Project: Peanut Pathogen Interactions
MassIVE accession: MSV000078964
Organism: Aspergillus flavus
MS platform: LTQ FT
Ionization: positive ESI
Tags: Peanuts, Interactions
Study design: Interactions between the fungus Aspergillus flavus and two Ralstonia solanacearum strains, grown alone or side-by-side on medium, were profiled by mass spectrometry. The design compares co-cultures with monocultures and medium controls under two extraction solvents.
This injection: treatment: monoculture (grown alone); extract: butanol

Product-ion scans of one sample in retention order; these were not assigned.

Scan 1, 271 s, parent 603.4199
strong (>30%): 375.1671 483.4136 585.2543 584.2974
medium (5-30%): 570.5051 331.1973 561.4368 515.2578 559.2730 586.2427 558.2614 529.2917 349.2689 571.4169

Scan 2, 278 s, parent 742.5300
strong (>30%): 459.2129
medium (5-30%): 460.2330 463.1747 724.3531 709.4131 461.3282 723.4026 698.3652 670.4169 710.5404 653.3772 464.2939 654.3925
weak (<5%): 655.3705

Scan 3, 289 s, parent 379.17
strong (>30%): 304.1502 295.1401 360.2429 347.2959 294.1636 361.1891 303.1385
medium (5-30%): 332.2796 210.0845 254.2501 211.2051 209.0087 293.1612 302.2167

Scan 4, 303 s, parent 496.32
strong (>30%): 478.2414 440.1643 422.1599
medium (5-30%): 439.4013 460.2498 438.2214 338.9584 384.1986 267.2832 463.3593 212.1434 452.2463 420.3252
weak (<5%): 383.2005

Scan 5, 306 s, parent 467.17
strong (>30%): 449.2174 435.2143 422.2603 394.1784 450.2871 448.2481 393.1968 245.1548
medium (5-30%): 423.2229 377.2379 421.4485 434.2300 420.3717 305.1628

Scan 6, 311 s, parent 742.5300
strong (>30%): 459.2137
medium (5-30%): 460.2039 463.2089 724.3702 723.4833 709.5460 461.2537 698.3348 670.2897 710.4166 415.1991 653.4649 683.4717 654.4670

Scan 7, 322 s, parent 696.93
strong (>30%): 508.3343 664.3699 679.3289 678.3390 415.2998 419.2419 652.3402 653.2917 507.3094 479.0909
medium (5-30%): 665.4266 609.3187 636.3784 552.3785

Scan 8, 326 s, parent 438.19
strong (>30%): 303.1006
medium (5-30%): 304.1787 419.2506 407.1879 405.2287 393.2145 420.3320
weak (<5%): 259.1054 377.2052 243.0834 408.2595 406.2932

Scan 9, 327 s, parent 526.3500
strong (>30%): 347.1038 467.0085 365.1688 243.0935 481.2884 508.2748 482.3394 493.2546 507.3925 509.1201
medium (5-30%): 494.2803 240.2107 283.2121 256.2416

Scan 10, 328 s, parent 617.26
strong (>30%): 497.3392 598.2606 375.2205 584.4175 599.2229 331.1687 332.1696 573.3962 572.4578
medium (5-30%): 585.4494 537.4023 529.3346 542.3931 560.3433

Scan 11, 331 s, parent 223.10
strong (>30%): 204.9314 177.0451 181.0495 207.0539 195.0118
medium (5-30%): 165.0196 192.8272 191.0949 179.0458 125.0026 166.1584 153.0973 123.0527 186.9571

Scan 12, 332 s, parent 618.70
strong (>30%): 419.1862 375.2867 499.3012 544.4562 600.3864 586.5308 601.4619 585.4058 498.3534 574.2045
medium (5-30%): 599.5950 376.3326 393.2062 455.1866

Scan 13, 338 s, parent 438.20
strong (>30%): 303.0860
medium (5-30%): 304.1690 407.1574 393.2252 419.2671 405.1718 377.1525
weak (<5%): 420.2032 243.1381 408.2208 363.2328 391.3088

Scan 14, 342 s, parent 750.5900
strong (>30%): 507.2869 551.2433
medium (5-30%): 508.2607 732.4156 719.3986 463.2586 718.6012 717.5105 731.5133 707.4174 465.2523 706.3461 631.4103 464.2648

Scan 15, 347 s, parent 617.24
strong (>30%): 497.3684 599.2831 598.2815 375.2400 331.1860 573.3484 537.3653 572.3276 332.1322
medium (5-30%): 585.4657 459.3291 584.3472 517.2120 543.3306

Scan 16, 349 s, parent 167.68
strong (>30%): 120.9367
medium (5-30%): 94.8729 138.9082 119.9987 123.0363 148.8874 150.0475 122.0003
weak (<5%): 124.0340 125.1039

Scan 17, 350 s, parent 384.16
strong (>30%): 366.1422 328.2263 369.0644
medium (5-30%): 367.2901 356.9349 340.1897 199.1940 352.2037 354.1973 342.0575 356.2191 341.0439 300.1860 324.2161

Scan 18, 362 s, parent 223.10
strong (>30%): 205.0104 176.9585 194.9161 180.9719
medium (5-30%): 179.0547 207.1242 190.9613 193.0567 165.0561 167.0738 165.9241 178.1804 125.0502 135.0716

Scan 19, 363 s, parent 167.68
strong (>30%): 120.9924 94.9783
medium (5-30%): 138.9141 119.9852 123.0094 148.9021 149.9552 121.9477
weak (<5%): 139.8956 124.0513 106.9865 125.0392 156.8564 95.9990

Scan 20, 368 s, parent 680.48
strong (>30%): 507.2913
medium (5-30%): 508.2549 649.4568 463.3468 662.3432 663.2698 635.1774 551.4189 591.2360 648.6461 637.2600 621.4151 636.2515 309.1986

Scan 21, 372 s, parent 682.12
strong (>30%): 649.3700 663.2829 664.3181 637.3627 650.3149 311.3337 551.3654 638.4194 597.3589 463.3660
medium (5-30%): 507.3797 635.3174 665.4305 645.3085

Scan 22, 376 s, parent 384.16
strong (>30%): 366.1749 369.0969
medium (5-30%): 327.2167 328.1456 368.1491 367.0108 374.8248 356.9810 314.1910 324.1924 338.2994 242.2058 215.1400 354.1834

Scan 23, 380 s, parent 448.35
strong (>30%): 430.3031 348.9894 415.2075 429.5225 419.2371 416.2572 404.2744 431.2879 374.1446 402.3701 333.2206 403.4763
medium (5-30%): 375.1902 279.3051

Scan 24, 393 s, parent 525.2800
strong (>30%): 481.3036 507.2717 240.1991 493.3104 506.3796 311.3152 492.4321 243.1842 437.2228 463.2975
medium (5-30%): 393.2997 268.2948 479.3568 480.3313

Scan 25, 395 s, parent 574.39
strong (>30%): 500.3988 455.3502 453.3432 331.1425 556.2769 555.3667
medium (5-30%): 375.2881 557.1745 541.3981 501.3749 529.2947 434.3764 349.2063 485.1776

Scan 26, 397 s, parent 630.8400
strong (>30%): 375.1709 595.4103 612.3408 613.4686
medium (5-30%): 543.3282 592.3431 586.4556 594.2760 459.3069 556.4073 598.4319 599.2725 587.4122 349.2217

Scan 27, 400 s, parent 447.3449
strong (>30%): 415.2017 430.2256 429.2903 375.1974 349.1662 331.1980 404.2022 419.2561 403.2600 389.2146 416.1642 374.1869 333.1700
medium (5-30%): 402.2402

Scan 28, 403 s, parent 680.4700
strong (>30%): 507.2686
medium (5-30%): 508.2785 649.4039 463.3712 635.3259 591.3947 662.4115 663.4229 551.3160 621.5331 648.4178 661.5490 645.3605 623.3508

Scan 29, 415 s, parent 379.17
strong (>30%): 304.1602 347.1922 295.1623 360.2122 361.1574 294.1904 303.1559
medium (5-30%): 332.1534 302.2011 254.3042 210.0788 305.2909 346.1364 211.0947

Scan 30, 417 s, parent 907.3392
strong (>30%): 516.1628 533.1786 515.1871
medium (5-30%): 579.2485 686.5430 517.1545 534.1772 580.2211 685.7036
weak (<5%): 485.1866 486.3070 891.4310 493.2089 680.5211

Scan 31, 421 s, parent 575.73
strong (>30%): 502.3526
medium (5-30%): 455.2972 557.2260 436.4664 375.2229 543.4138 558.3853 503.2894 533.3782 531.3503 495.3979 515.2683 487.3968
weak (<5%): 456.1773

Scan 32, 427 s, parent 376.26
strong (>30%): 302.1211 293.1694 358.1494
medium (5-30%): 209.0960 292.2243 275.1542
weak (<5%): 210.0797 219.1354

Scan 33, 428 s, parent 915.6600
strong (>30%): 897.2631 896.3981 882.5618 633.3833 870.6799 871.5214 883.5204
medium (5-30%): 787.4640 898.3203 727.4965 884.4703 878.3323 894.8499 869.7052

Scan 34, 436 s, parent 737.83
strong (>30%): 719.3055 705.3320 693.3179 509.3635
medium (5-30%): 679.4072 677.2852 551.3722 663.4380 635.1898 649.4068 507.3384 591.3232 459.2115 691.3701

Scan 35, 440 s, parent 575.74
strong (>30%): 502.4135 455.3200 375.2902
medium (5-30%): 557.2632 503.3889 533.4289 436.3938 495.3284 543.3047 558.4597 531.2523 487.2556 456.4567 501.3382

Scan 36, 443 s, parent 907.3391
strong (>30%): 516.1595 515.1525 533.1674
medium (5-30%): 686.4448 579.1575 517.2498 534.2056 891.1818
weak (<5%): 685.3667 485.1961 486.2393 680.3431 493.2061 864.3740

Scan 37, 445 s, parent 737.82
strong (>30%): 719.3016 705.3466 693.3623
medium (5-30%): 509.2966 679.4308 551.3784 508.2950 649.4056 691.3234 459.1912 677.3542 549.2563 663.4198 635.3921

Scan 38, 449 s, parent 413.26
strong (>30%): 301.0650
medium (5-30%): 395.1519 273.0440 212.2609 227.1719 170.9520 375.1924 188.9311 380.3604 367.1465
weak (<5%): 323.1611 381.3078 394.2511 377.2028

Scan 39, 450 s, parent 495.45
strong (>30%): 439.1436
medium (5-30%): 459.1870 478.3705 437.2384 422.2104 477.1609 451.2780 383.1419 463.3196 419.2174 407.1208
weak (<5%): 421.3958 449.2391 267.1789

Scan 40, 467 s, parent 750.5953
strong (>30%): 507.2592 551.3002 719.3574 732.5049 508.2834 731.7003
medium (5-30%): 631.4359 718.3699 592.3234 707.4384 706.3093 608.4738 463.2433 717.4896

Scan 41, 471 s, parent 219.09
strong (>30%): 159.0233 201.0990 172.9255 174.8823 177.0310
medium (5-30%): 160.8675 163.0670 190.9779 88.0295 203.0535 182.0763 102.0293 192.9221 120.9838

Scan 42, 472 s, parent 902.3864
strong (>30%): 883.5764 884.4377 857.4456 591.2523 870.6201 869.5454 885.4015 783.2841 858.3843 827.4391 841.4094
medium (5-30%): 855.4263 817.4954 635.4200

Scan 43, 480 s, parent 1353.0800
strong (>30%): 1333.8892 1316.1357 1334.6243 1209.3263 1295.4651 1314.8524
medium (5-30%): 1336.5914 1324.5872 1320.8041 1193.9713 1308.2803 1164.7843 1306.8781 1335.4219

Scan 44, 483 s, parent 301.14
strong (>30%): 282.2651 272.2603 283.1675
medium (5-30%): 245.0083 255.1565 240.2193 269.0732 273.1712 257.0485 284.0848 226.9595 225.0070 241.0612 254.1588

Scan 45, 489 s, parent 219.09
strong (>30%): 201.0310 158.9738 172.9912 177.0032 190.9628
medium (5-30%): 160.9978 175.0958 163.0942 135.1198 188.9986 87.9787 149.1631 203.1299 121.0683

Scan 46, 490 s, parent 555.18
strong (>30%): 537.3037 536.3545 420.1881 270.2935 311.1419 511.2116 523.3417
medium (5-30%): 438.3162 526.3301 510.2969 312.2313 518.9731 393.2134 509.3410

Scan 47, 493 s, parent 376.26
strong (>30%): 302.1427 293.1787 358.1551
medium (5-30%): 209.0693 275.1229
weak (<5%): 210.0753 219.0765

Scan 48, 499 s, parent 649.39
strong (>30%): 531.0536 630.3582 419.1892 571.1598 420.3141 631.3041 605.3170 528.4387 463.2623 604.3149 437.3163 606.4357 616.3685 617.3544

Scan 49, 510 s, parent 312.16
strong (>30%): 280.1732 294.1411 266.1398
medium (5-30%): 295.1396 268.0835 284.1046 237.9479 256.2566 282.1212 134.9475 121.0706 252.1030 102.0207 109.0296

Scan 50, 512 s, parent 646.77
strong (>30%): 419.2576 375.2885 527.4382 629.2914 628.3429
medium (5-30%): 627.5480 459.2077 613.5757 331.2571 603.4167 605.2317 615.3468 559.2861 601.3282

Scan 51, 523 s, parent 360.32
strong (>30%): 342.1586 327.2144 341.2541 328.2695
medium (5-30%): 331.2214 325.1010 257.2010 314.1599 268.3264 298.3047 256.2058 316.1741 324.1556 343.0379

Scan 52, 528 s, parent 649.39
strong (>30%): 531.1576 571.0802 630.3096 419.1413 420.2018 631.3760 605.4233 616.3625 528.4191 604.4293 603.4767 437.2641 617.4135
medium (5-30%): 606.3563

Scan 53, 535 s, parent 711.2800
strong (>30%): 679.4248
medium (5-30%): 678.5214 693.3882 636.3866 692.3531 551.2305 666.3339 653.4102 667.4705 595.3070 635.2712 584.4321 508.3519 610.4500

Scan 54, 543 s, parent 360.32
strong (>30%): 342.2260 324.9756 327.2366 328.2832
medium (5-30%): 331.1194 268.2957 343.0834 270.2273 298.2697 257.2171 314.2244 241.2217 350.9203 332.1795

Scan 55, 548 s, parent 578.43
strong (>30%): 547.2097
medium (5-30%): 561.3003 560.4087 504.3821 419.1582 535.2538 505.4212 559.5107 503.2601 521.1393 437.2152 533.2705 463.2721 534.4911

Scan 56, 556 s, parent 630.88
strong (>30%): 375.1479 595.4413 612.3339
medium (5-30%): 543.3132 613.2742 592.3123 621.0177 594.5522 598.4236 611.6826 459.3998 587.2411 331.1226 511.3882

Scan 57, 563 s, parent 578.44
strong (>30%): 547.3273
medium (5-30%): 561.2457 560.3884 505.3167 504.3053 419.1801 521.2653 463.2704 546.5779 535.3218 503.2012 437.1823 519.2158 533.2844

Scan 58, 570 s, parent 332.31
strong (>30%): 284.2479 314.2816
medium (5-30%): 240.2972 122.0163 270.3051 296.3076
weak (<5%): 288.1640 117.9276 300.1895 286.0930 304.1878

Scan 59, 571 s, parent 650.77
strong (>30%): 463.2364 631.5056 632.3544 607.3248
medium (5-30%): 618.4617 437.2228 633.2524 619.3489 617.5681 591.3213 507.2829 563.2366 481.3068 565.2935

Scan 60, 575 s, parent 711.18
strong (>30%): 679.4111
medium (5-30%): 678.5764 692.3183 636.3345 693.4044 667.3107 666.3879 551.2318 564.4152 639.3434 595.4026 584.2743
weak (<5%): 683.3545 454.2881

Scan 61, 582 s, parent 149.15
strong (>30%): 120.9202
medium (5-30%): 104.9384 130.9869
weak (<5%): 132.8998 92.8668 106.8972

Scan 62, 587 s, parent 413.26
strong (>30%): 301.0831
medium (5-30%): 395.1584 273.0460 212.1967 171.0027 227.1155 188.9427 375.1784
weak (<5%): 367.1698 323.2234 396.1121 381.1348 380.2366 394.3802

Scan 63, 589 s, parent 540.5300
strong (>30%): 311.2230 256.2393
medium (5-30%): 283.3062 481.1956 522.3494
weak (<5%): 496.2516 504.1835 503.2421 309.2902 469.3695 523.2430 274.2809 270.3304 257.2443

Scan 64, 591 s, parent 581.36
strong (>30%): 455.2197 509.2495 495.3857
medium (5-30%): 548.3226 309.1424 562.3459 563.2827 549.3054 435.3329 349.1986 537.2359 255.0996
weak (<5%): 321.1318 469.2931

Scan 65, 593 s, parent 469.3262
strong (>30%): 330.1104 329.1324
medium (5-30%): 331.1708 189.0133 170.9394
weak (<5%): 190.0248 171.9717 453.2385 452.4016

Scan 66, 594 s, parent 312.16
strong (>30%): 280.1710 294.1423 266.1572 295.1241
medium (5-30%): 102.0467 268.1204 238.0743 284.1802 256.1536 282.2713 96.9838 228.1814 149.0109 241.2363
